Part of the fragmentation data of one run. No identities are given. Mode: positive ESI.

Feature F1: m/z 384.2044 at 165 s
masses = [137.100, 144.074, 181.077, 199.030, 252.944, 253.169, 267.116, 269.039, 325.165, 327.190, 354.131, 355.830, 381.689, 382.180, 384.206]
heights = [7, 6, 4, 5, 5, 4, 6, 3, 3, 5, 5, 7, 4, 5, 100]

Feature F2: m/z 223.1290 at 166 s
masses = [105.036, 137.092, 149.097, 178.971, 179.003, 180.988, 182.965, 187.115, 189.062, 193.995, 200.048, 200.937, 203.061, 204.873, 212.060, 215.098, 215.943, 223.132]
heights = [11, 8, 8, 5, 6, 4, 4, 10, 7, 8, 5, 7, 7, 7, 8, 7, 5, 100]

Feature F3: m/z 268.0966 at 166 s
masses = [116.985, 129.076, 158.970, 158.994, 163.110, 177.007, 190.028, 197.004, 202.948, 211.054, 221.029, 221.044, 223.009, 227.106, 246.062, 247.041, 247.082, 249.110, 249.149, 250.116, 259.098, 268.096]
heights = [23, 34, 34, 27, 17, 45, 31, 18, 25, 23, 22, 24, 22, 20, 22, 22, 21, 57, 25, 17, 56, 100]

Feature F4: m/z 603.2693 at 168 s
masses = [227.057, 245.069, 263.080, 415.164, 416.166, 417.168, 433.177]
heights = [5, 13, 7, 100, 24, 4, 3]

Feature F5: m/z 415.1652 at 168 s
masses = [132.989, 181.080, 183.049, 207.097, 209.049, 210.052, 227.056, 228.065, 239.127, 245.069, 261.041, 263.080, 267.048, 268.093, 309.078, 335.002, 347.056, 352.174, 377.276, 395.232, 413.123, 415.164]
heights = [2, 2, 3, 3, 5, 5, 12, 4, 2, 68, 5, 52, 2, 3, 3, 2, 3, 3, 4, 2, 3, 100]

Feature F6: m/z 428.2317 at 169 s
masses = [89.058, 131.070, 135.048, 166.092, 177.134, 190.121, 210.114, 225.110, 233.071, 259.046, 274.074, 291.116, 294.960, 325.109, 334.107, 337.030, 370.924, 395.105, 399.981, 413.123, 425.226, 428.231]
heights = [12, 5, 7, 6, 6, 7, 7, 6, 5, 6, 7, 6, 5, 9, 10, 7, 8, 6, 6, 5, 13, 100]

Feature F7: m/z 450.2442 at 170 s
masses = [89.055, 154.999, 195.081, 210.130, 221.073, 229.060, 319.213, 336.148, 359.141, 372.140, 382.236, 383.249, 385.069, 393.147, 404.140, 409.053, 417.178, 419.998, 439.261, 439.753, 447.743, 450.240]
heights = [4, 4, 4, 7, 4, 5, 4, 4, 4, 5, 6, 5, 5, 4, 5, 4, 4, 4, 6, 5, 9, 100]

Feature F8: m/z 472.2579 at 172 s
masses = [80.943, 116.917, 126.087, 133.077, 166.089, 177.002, 178.021, 182.949, 188.101, 204.067, 232.942, 250.159, 257.093, 276.157, 322.127, 349.075, 359.652, 395.017, 395.916, 407.049, 469.279, 472.260]
heights = [8, 8, 8, 8, 18, 7, 7, 7, 11, 7, 7, 8, 9, 12, 7, 8, 8, 11, 8, 9, 12, 100]

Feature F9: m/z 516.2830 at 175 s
masses = [144.077, 145.048, 209.153, 211.168, 228.117, 232.127, 407.058, 424.009, 424.695, 425.989, 438.083, 445.182, 460.468, 487.550, 495.542, 505.802, 513.273, 513.796, 514.250, 514.284, 514.779, 516.280]
heights = [4, 9, 8, 8, 6, 4, 5, 4, 4, 4, 4, 4, 4, 13, 4, 7, 11, 5, 6, 5, 7, 100]

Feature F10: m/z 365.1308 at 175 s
masses = [123.077, 125.059, 141.091, 148.119, 155.105, 167.071, 179.070, 181.076, 187.060, 211.161, 230.068, 230.993, 292.054, 296.051, 307.049, 312.951, 313.061, 317.042, 319.013, 342.095, 347.115, 347.190]
heights = [72, 65, 56, 51, 44, 60, 58, 58, 70, 70, 74, 53, 56, 51, 44, 98, 44, 47, 58, 72, 56, 100]

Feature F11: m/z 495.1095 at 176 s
masses = [89.057, 160.990, 177.110, 215.017, 249.049, 267.053, 268.056, 285.021, 285.063, 301.094, 303.032, 304.034, 304.127, 305.025, 311.085, 319.102, 371.085, 397.121, 459.132, 460.141, 493.173, 495.111]
heights = [11, 20, 14, 15, 12, 56, 10, 25, 46, 68, 100, 8, 8, 29, 18, 13, 9, 9, 92, 17, 39, 16]

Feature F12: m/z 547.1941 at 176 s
masses = [233.077, 337.105, 338.109, 339.104]
heights = [12, 100, 15, 2]

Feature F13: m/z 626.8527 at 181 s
masses = [133.083, 151.071, 221.155, 239.065, 246.928, 270.082, 285.189, 333.045, 403.208, 415.970, 453.270, 457.188, 520.985, 541.015, 591.951, 622.037, 623.032, 623.220, 623.955, 624.030, 625.052, 626.855]
heights = [7, 7, 6, 7, 8, 6, 9, 6, 8, 7, 7, 6, 6, 8, 6, 11, 87, 6, 6, 100, 11, 20]

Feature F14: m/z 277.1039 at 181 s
masses = [105.031, 109.099, 115.070, 132.043, 149.042, 151.034, 167.999, 173.054, 193.966, 200.085, 202.066, 203.019, 211.988, 215.945, 227.092, 237.075, 239.079, 246.102, 247.085, 265.105, 275.114, 277.105]
heights = [9, 6, 5, 5, 4, 3, 5, 4, 6, 5, 8, 5, 5, 7, 4, 4, 4, 4, 6, 5, 5, 100]

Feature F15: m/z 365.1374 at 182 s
masses = [136.923, 173.133, 184.075, 208.130, 231.093, 233.074, 254.077, 271.094, 273.072, 281.998, 291.154, 304.115, 312.243, 317.100, 318.929, 321.141, 330.171, 345.235, 348.998, 363.171, 363.216, 365.137]
heights = [4, 3, 3, 2, 2, 2, 3, 2, 3, 2, 3, 2, 2, 3, 2, 3, 3, 2, 2, 7, 3, 100]

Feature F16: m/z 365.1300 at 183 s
masses = [151.065, 171.914, 191.106, 242.072, 247.053, 247.119, 249.099, 252.055, 252.073, 280.875, 287.125, 288.925, 315.177, 329.181, 335.245, 337.960, 341.112, 361.109, 363.132, 363.181, 363.219, 365.135]
heights = [2, 3, 3, 2, 2, 4, 2, 2, 4, 2, 2, 2, 3, 2, 2, 2, 3, 3, 2, 4, 4, 100]

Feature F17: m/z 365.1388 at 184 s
masses = [121.061, 150.024, 157.082, 171.073, 201.138, 207.135, 215.143, 223.198, 223.999, 225.107, 246.139, 247.134, 292.935, 295.086, 306.179, 336.089, 345.153, 347.192, 357.114, 363.151, 363.177, 365.140]
heights = [3, 3, 4, 3, 3, 3, 3, 4, 3, 3, 3, 3, 3, 3, 3, 4, 3, 3, 3, 3, 7, 100]

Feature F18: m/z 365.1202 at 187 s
masses = [113.057, 123.042, 125.089, 164.064, 166.098, 203.180, 218.051, 243.096, 248.097, 249.109, 249.143, 249.163, 251.147, 280.995, 282.972, 309.168, 334.098, 349.199, 360.129, 363.099, 363.178, 363.326]
heights = [33, 51, 33, 40, 54, 49, 44, 40, 48, 71, 38, 37, 40, 41, 37, 52, 44, 44, 44, 35, 100, 38]

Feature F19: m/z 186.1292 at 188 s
masses = [84.957, 85.028, 89.038, 123.072, 127.091, 128.097, 143.083, 143.994, 145.103, 146.101, 154.081, 158.002, 163.114, 163.942, 164.116, 165.117, 170.060, 174.038, 181.124, 186.128]
heights = [6, 7, 8, 9, 5, 8, 5, 7, 24, 5, 7, 6, 100, 11, 14, 6, 5, 8, 16, 5]

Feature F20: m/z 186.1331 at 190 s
masses = [93.031, 127.004, 127.089, 131.929, 139.074, 140.992, 152.021, 163.113, 181.125, 184.066, 186.131]
heights = [8, 8, 5, 5, 4, 5, 8, 100, 58, 5, 17]

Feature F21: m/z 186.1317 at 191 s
masses = [75.021, 79.017, 107.050, 127.090, 145.101, 146.960, 163.114, 164.116, 171.136, 174.009, 181.123, 186.133]
heights = [4, 9, 8, 15, 16, 5, 100, 5, 5, 7, 25, 18]

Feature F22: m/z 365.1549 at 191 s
masses = [151.045, 166.866, 167.069, 191.066, 198.088, 214.059, 220.033, 239.979, 250.128, 269.998, 274.863, 291.161, 296.064, 320.925, 321.118, 334.098, 335.115, 346.263, 353.912, 361.108, 363.169, 363.221]
heights = [71, 40, 42, 58, 75, 56, 65, 73, 52, 56, 42, 46, 44, 42, 63, 56, 46, 48, 58, 73, 85, 100]

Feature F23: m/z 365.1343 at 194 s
masses = [149.096, 151.072, 175.031, 179.069, 196.981, 229.072, 235.051, 240.026, 241.123, 251.128, 259.134, 260.140, 262.047, 277.075, 284.174, 284.960, 301.174, 341.989, 355.115, 363.176, 363.233, 365.137]
heights = [3, 3, 3, 2, 3, 2, 3, 2, 3, 2, 2, 3, 3, 2, 2, 2, 3, 3, 2, 9, 3, 100]

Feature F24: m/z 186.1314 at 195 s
masses = [74.933, 75.026, 76.022, 79.016, 89.037, 93.033, 103.053, 107.049, 125.959, 127.091, 128.092, 145.101, 146.094, 157.966, 163.112, 164.114, 181.125, 182.125, 186.131]
heights = [7, 10, 13, 7, 11, 13, 9, 7, 8, 42, 6, 55, 9, 5, 100, 22, 28, 16, 39]

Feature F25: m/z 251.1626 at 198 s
masses = [122.023, 147.065, 160.987, 174.994, 179.911, 199.083, 204.098, 216.017, 229.124, 234.157, 242.071, 243.093, 251.162]
heights = [9, 6, 6, 5, 7, 14, 10, 7, 10, 6, 10, 8, 100]

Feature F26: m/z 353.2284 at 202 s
masses = [187.120, 203.058, 209.115, 246.912, 251.097, 275.203, 281.049, 287.113, 307.887, 318.005, 319.109, 324.070, 328.907, 330.177, 342.155, 347.018, 351.183, 351.214, 353.231]
heights = [2, 3, 2, 2, 3, 3, 2, 2, 4, 3, 3, 3, 3, 2, 2, 3, 3, 11, 100]

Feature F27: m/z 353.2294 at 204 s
masses = [135.074, 143.981, 160.989, 182.973, 200.986, 217.124, 221.115, 242.097, 247.929, 254.073, 256.872, 265.269, 311.039, 319.166, 321.967, 331.059, 333.184, 339.988, 345.119, 351.076, 351.214, 353.230]
heights = [4, 2, 2, 2, 2, 2, 2, 3, 2, 2, 2, 2, 2, 2, 2, 3, 2, 2, 2, 2, 12, 100]

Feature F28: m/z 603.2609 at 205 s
masses = [215.041, 261.110, 365.025, 365.134, 365.192, 366.067, 366.103, 366.141, 367.145, 367.195, 369.197, 372.986, 385.025, 385.196, 435.216, 447.063, 483.992, 508.272, 535.073, 545.121, 549.093, 560.040]
heights = [4, 40, 3, 100, 5, 5, 3, 26, 5, 3, 5, 4, 3, 6, 3, 4, 3, 3, 4, 4, 4, 5]

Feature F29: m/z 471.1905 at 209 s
masses = [109.037, 145.099, 193.115, 263.069, 271.201, 285.111, 301.048, 301.092, 306.060, 333.045, 345.159, 358.845, 391.168, 405.149, 451.047, 453.217, 453.277, 454.210, 462.246, 468.181, 469.183, 471.195]
heights = [6, 9, 7, 6, 6, 5, 6, 23, 8, 8, 6, 7, 6, 6, 7, 7, 8, 6, 7, 7, 6, 100]

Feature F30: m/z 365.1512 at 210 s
masses = [81.065, 153.139, 185.017, 207.132, 229.072, 235.164, 243.088, 254.134, 263.173, 282.186, 290.853, 305.133, 309.200, 323.072, 324.233, 341.881, 342.136, 342.177, 355.136, 362.159, 363.173, 363.221]
heights = [41, 100, 43, 54, 48, 65, 54, 54, 61, 52, 50, 48, 61, 57, 61, 46, 72, 57, 46, 43, 48, 83]

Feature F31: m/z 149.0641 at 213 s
masses = [102.979, 105.028]
heights = [22, 100]

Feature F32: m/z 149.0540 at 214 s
masses = [97.991, 105.031, 130.085, 138.060, 146.908]
heights = [48, 100, 42, 50, 35]

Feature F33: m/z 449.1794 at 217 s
masses = [147.045, 149.127, 179.180, 189.111, 198.102, 204.142, 238.921, 245.141, 280.213, 282.173, 333.099, 333.161, 335.878, 369.660, 383.971, 389.033, 391.187, 398.078, 429.262, 447.235, 447.272, 449.175]
heights = [6, 5, 7, 9, 9, 6, 6, 11, 5, 7, 8, 6, 5, 5, 8, 7, 7, 11, 8, 10, 20, 100]

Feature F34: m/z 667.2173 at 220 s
masses = [145.120, 177.105, 208.972, 296.180, 337.103, 338.113, 339.121, 339.175, 351.153, 353.100, 354.099, 355.105, 382.136, 431.193, 456.521, 523.212, 546.118, 622.034, 626.182, 665.307, 665.373, 665.411]
heights = [4, 3, 3, 3, 45, 17, 3, 3, 4, 100, 27, 3, 4, 4, 3, 5, 4, 3, 4, 4, 4, 4]

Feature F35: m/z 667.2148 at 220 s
masses = [173.071, 183.099, 184.112, 278.064, 329.981, 337.105, 337.164, 338.109, 353.100, 354.103, 355.106, 362.127, 409.068, 460.974, 479.271, 480.955, 493.974, 512.681, 534.835, 617.012, 631.942, 665.515]
heights = [3, 4, 4, 5, 3, 55, 3, 22, 100, 20, 4, 3, 3, 3, 3, 3, 3, 4, 3, 3, 4, 4]

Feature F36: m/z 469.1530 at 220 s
masses = [165.086, 210.087, 217.158, 217.198, 227.071, 227.126, 245.124, 272.880, 277.177, 281.066, 292.229, 320.710, 334.960, 353.100, 385.154, 396.915, 437.060, 463.065, 466.743, 467.035, 467.116, 469.148]
heights = [8, 7, 11, 6, 7, 11, 8, 6, 7, 7, 6, 11, 8, 6, 8, 9, 6, 10, 7, 7, 6, 100]

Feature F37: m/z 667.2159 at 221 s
masses = [239.090, 262.093, 265.829, 337.105, 338.104, 353.100, 353.169, 354.105, 355.125, 375.126, 414.106, 446.836, 449.133, 455.223, 526.635, 534.686, 580.195, 611.089, 620.009, 625.065, 665.235, 665.430]
heights = [8, 7, 8, 55, 19, 100, 8, 11, 12, 8, 7, 8, 7, 9, 13, 8, 11, 8, 7, 8, 9, 8]

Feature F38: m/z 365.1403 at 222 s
masses = [105.032, 135.011, 165.052, 173.076, 177.092, 195.096, 197.017, 243.143, 289.138, 327.189, 343.031, 345.128, 363.254, 365.135]
heights = [3, 4, 3, 3, 3, 3, 5, 4, 4, 5, 3, 3, 4, 100]

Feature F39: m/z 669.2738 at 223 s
masses = [143.105, 173.136, 237.089, 243.066, 249.066, 286.065, 315.105, 337.104, 337.166, 338.108, 353.097, 354.106, 450.204, 501.184, 578.990, 599.021, 609.234, 609.259, 610.233, 610.261, 667.322, 669.271]
heights = [6, 6, 5, 8, 7, 5, 6, 100, 5, 10, 69, 17, 7, 7, 6, 6, 7, 6, 7, 7, 6, 64]

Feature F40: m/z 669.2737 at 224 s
masses = [81.066, 99.983, 235.117, 290.118, 309.067, 321.029, 335.081, 337.104, 338.107, 353.099, 381.160, 418.203, 449.211, 489.214, 494.080, 512.259, 538.197, 587.991, 609.252, 639.015, 667.333, 669.264]
heights = [7, 6, 6, 6, 6, 6, 6, 100, 42, 84, 6, 6, 6, 8, 6, 6, 8, 6, 8, 6, 10, 50]

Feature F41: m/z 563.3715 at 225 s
masses = [130.090, 204.985, 318.957, 326.994, 327.057, 336.700, 337.107, 390.919, 401.103, 402.358, 408.947, 449.020, 453.024, 456.964, 458.185, 461.194, 483.832, 525.271, 537.043, 561.278, 561.336, 563.363]
heights = [9, 9, 8, 11, 9, 9, 14, 9, 12, 9, 11, 10, 10, 9, 10, 8, 9, 8, 8, 9, 36, 100]

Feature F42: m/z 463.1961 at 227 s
masses = [97.022, 135.002, 170.076, 191.175, 217.003, 225.059, 245.059, 262.266, 280.264, 285.185, 295.158, 312.000, 330.985, 347.098, 365.140, 368.698, 384.069, 397.170, 399.015, 429.101, 460.324, 463.199]
heights = [12, 6, 8, 9, 10, 8, 6, 15, 19, 6, 6, 6, 9, 6, 7, 7, 9, 10, 8, 7, 9, 100]

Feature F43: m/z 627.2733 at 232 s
masses = [149.060, 173.089, 214.120, 221.027, 283.049, 311.162, 335.129, 337.107, 365.138, 413.265, 413.984, 453.182, 457.177, 477.994, 484.001, 542.001, 595.341, 623.021, 624.036, 625.035, 625.336, 627.265]
heights = [8, 8, 9, 14, 7, 9, 11, 8, 9, 11, 10, 10, 8, 8, 7, 13, 8, 16, 100, 18, 7, 43]

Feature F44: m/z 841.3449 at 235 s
masses = [180.096, 211.098, 223.112, 242.046, 273.142, 307.094, 337.109, 351.037, 449.430, 468.376, 513.293, 566.071, 607.094, 656.080, 722.302, 734.509, 781.327, 782.332, 808.058, 838.404, 839.322, 841.353]
heights = [6, 7, 6, 6, 7, 6, 6, 6, 6, 6, 6, 8, 7, 7, 7, 7, 22, 9, 8, 11, 6, 100]

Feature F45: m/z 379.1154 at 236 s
masses = [105.016, 153.075, 184.076, 188.072, 188.122, 191.141, 211.125, 221.049, 228.051, 228.083, 237.070, 246.881, 265.176, 280.140, 305.171, 316.988, 325.212, 357.152, 359.188, 369.020, 374.891, 379.117]
heights = [7, 7, 11, 11, 8, 8, 10, 7, 7, 7, 8, 12, 7, 12, 8, 11, 7, 7, 12, 11, 8, 100]

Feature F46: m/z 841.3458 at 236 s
masses = [83.044, 133.064, 287.065, 322.184, 337.205, 346.952, 381.230, 447.041, 450.164, 522.952, 528.164, 541.132, 646.044, 654.121, 677.644, 679.044, 721.314, 734.242, 781.005, 782.443, 839.496, 841.339]
heights = [7, 7, 6, 7, 9, 8, 7, 8, 11, 9, 7, 8, 8, 7, 7, 9, 7, 7, 7, 7, 7, 100]

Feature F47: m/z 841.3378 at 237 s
masses = [129.052, 156.080, 160.988, 202.129, 238.129, 307.034, 309.048, 453.179, 475.916, 521.231, 593.121, 649.266, 650.808, 662.295, 692.766, 711.589, 721.301, 781.321, 783.845, 785.607, 793.513, 841.344]
heights = [8, 10, 11, 9, 7, 12, 11, 9, 8, 8, 10, 8, 10, 10, 9, 11, 17, 17, 16, 9, 8, 100]

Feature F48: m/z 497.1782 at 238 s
masses = [117.995, 177.112, 179.106, 179.123, 193.151, 211.120, 255.048, 277.218, 336.057, 336.190, 372.156, 381.103, 399.249, 414.111, 419.987, 436.187, 457.012, 480.341, 494.282, 495.260, 495.299, 497.182]
heights = [2, 2, 2, 2, 2, 3, 2, 2, 2, 2, 2, 6, 2, 2, 2, 2, 2, 3, 3, 3, 6, 100]

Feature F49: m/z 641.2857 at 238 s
masses = [123.040, 156.115, 173.077, 227.126, 301.094, 350.122, 397.332, 415.168, 439.342, 447.187, 453.180, 471.189, 504.125, 532.708, 538.064, 567.336, 577.012, 628.401, 639.185, 639.340, 639.403, 641.285]
heights = [6, 6, 6, 14, 7, 7, 8, 12, 9, 8, 36, 7, 6, 6, 6, 7, 8, 6, 9, 9, 9, 100]

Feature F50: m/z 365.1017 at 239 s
masses = [145.105, 163.073, 177.088, 180.987, 205.113, 211.097, 213.165, 215.989, 223.080, 250.164, 255.065, 268.138, 297.194, 301.125, 314.097, 327.107, 332.175, 334.673, 335.150, 336.106, 352.167, 365.101]
heights = [5, 4, 5, 9, 3, 4, 4, 3, 5, 5, 3, 4, 3, 4, 3, 4, 5, 3, 3, 5, 5, 100]

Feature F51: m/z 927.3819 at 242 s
masses = [79.050, 166.078, 197.136, 222.137, 229.018, 275.056, 338.222, 370.188, 411.215, 424.499, 464.222, 509.993, 571.329, 625.548, 657.349, 767.161, 768.676, 773.368, 867.361, 868.151, 924.479, 927.378]
heights = [11, 9, 10, 9, 9, 11, 9, 8, 9, 12, 11, 9, 9, 8, 8, 13, 8, 10, 17, 9, 9, 100]

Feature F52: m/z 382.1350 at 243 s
masses = [163.035, 175.074, 207.211, 217.065, 259.104, 282.204, 295.111, 297.179, 299.154, 302.936, 303.185, 327.108, 329.079, 331.205, 332.958, 334.957, 347.032, 358.003, 363.220, 365.282, 371.232, 382.138]
heights = [14, 19, 13, 14, 18, 16, 13, 13, 15, 14, 17, 14, 12, 14, 19, 22, 15, 18, 13, 16, 14, 100]

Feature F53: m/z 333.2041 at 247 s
masses = [109.098, 127.121, 143.028, 147.114, 149.058, 170.927, 171.090, 182.123, 197.096, 231.081, 252.042, 284.857, 288.006, 290.133, 292.061, 294.241, 299.047, 314.102, 317.056, 320.880, 331.154, 331.202]
heights = [21, 23, 29, 19, 100, 18, 15, 15, 17, 16, 24, 21, 16, 21, 18, 27, 16, 17, 18, 21, 14, 21]

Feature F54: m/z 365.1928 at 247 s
masses = [95.082, 180.999, 195.106, 197.075, 206.131, 227.873, 237.112, 243.105, 259.201, 263.163, 264.156, 287.239, 295.089, 312.007, 317.171, 324.143, 333.081, 339.221, 340.009, 363.156, 363.251, 365.190]
heights = [18, 14, 26, 10, 16, 15, 12, 24, 13, 12, 16, 15, 17, 21, 18, 12, 14, 15, 20, 13, 24, 100]

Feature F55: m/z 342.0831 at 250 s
masses = [104.995, 105.031, 106.033, 149.058, 150.062, 163.075, 182.976, 194.972, 220.992, 230.996, 238.997, 265.014, 267.015, 281.028, 283.027, 284.029, 285.031, 323.214, 339.249, 340.116, 340.256, 342.083]
heights = [4, 100, 8, 90, 11, 9, 3, 5, 7, 2, 13, 16, 10, 3, 69, 14, 8, 2, 2, 8, 2, 19]

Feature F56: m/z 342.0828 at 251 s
masses = [105.030, 106.035, 149.057, 150.060, 163.074, 172.111, 182.972, 192.969, 221.012, 227.104, 237.005, 239.000, 265.016, 266.002, 267.015, 281.028, 283.025, 284.036, 285.026, 340.114, 340.250, 342.083]
heights = [100, 17, 83, 14, 11, 4, 7, 4, 4, 4, 5, 16, 22, 4, 11, 6, 85, 11, 18, 18, 4, 27]

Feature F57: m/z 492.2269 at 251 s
masses = [149.057, 334.096, 335.100, 336.095, 371.081, 475.109, 476.109]
heights = [4, 100, 10, 3, 4, 7, 2]

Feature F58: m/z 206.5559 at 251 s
masses = [97.101, 105.031, 106.034, 106.053, 135.114, 148.121, 168.948, 177.037, 179.000, 184.004, 193.098, 195.051, 195.956, 196.053, 196.125, 197.012, 197.958, 198.010, 204.049]
heights = [8, 100, 19, 8, 7, 7, 5, 9, 34, 7, 7, 7, 6, 10, 15, 11, 11, 14, 8]

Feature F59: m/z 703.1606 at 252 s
masses = [156.065, 166.109, 316.166, 373.206, 389.045, 389.213, 390.045, 391.039, 392.044, 393.219, 394.728, 395.218, 407.057, 408.060, 409.060, 410.053, 493.077, 502.332, 543.698, 545.790, 626.309, 703.161]
heights = [6, 9, 6, 9, 59, 12, 11, 12, 13, 7, 8, 7, 100, 31, 20, 6, 6, 7, 6, 6, 6, 11]

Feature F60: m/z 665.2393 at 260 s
masses = [145.098, 248.144, 295.242, 333.191, 335.241, 337.108, 338.108, 349.239, 350.230, 351.120, 352.127, 353.186, 363.189, 374.158, 478.154, 516.269, 536.176, 657.424, 661.403, 662.412, 663.309, 663.402]
heights = [7, 6, 6, 5, 6, 80, 8, 5, 6, 100, 29, 7, 7, 9, 8, 6, 6, 6, 6, 8, 13, 12]

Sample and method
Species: Homo sapiens
MS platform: maXis
Study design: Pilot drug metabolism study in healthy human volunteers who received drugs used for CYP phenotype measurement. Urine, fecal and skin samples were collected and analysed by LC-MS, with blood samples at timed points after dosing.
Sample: clinical group: healthy; material: feces
Data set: DrugMetabolism
Tags: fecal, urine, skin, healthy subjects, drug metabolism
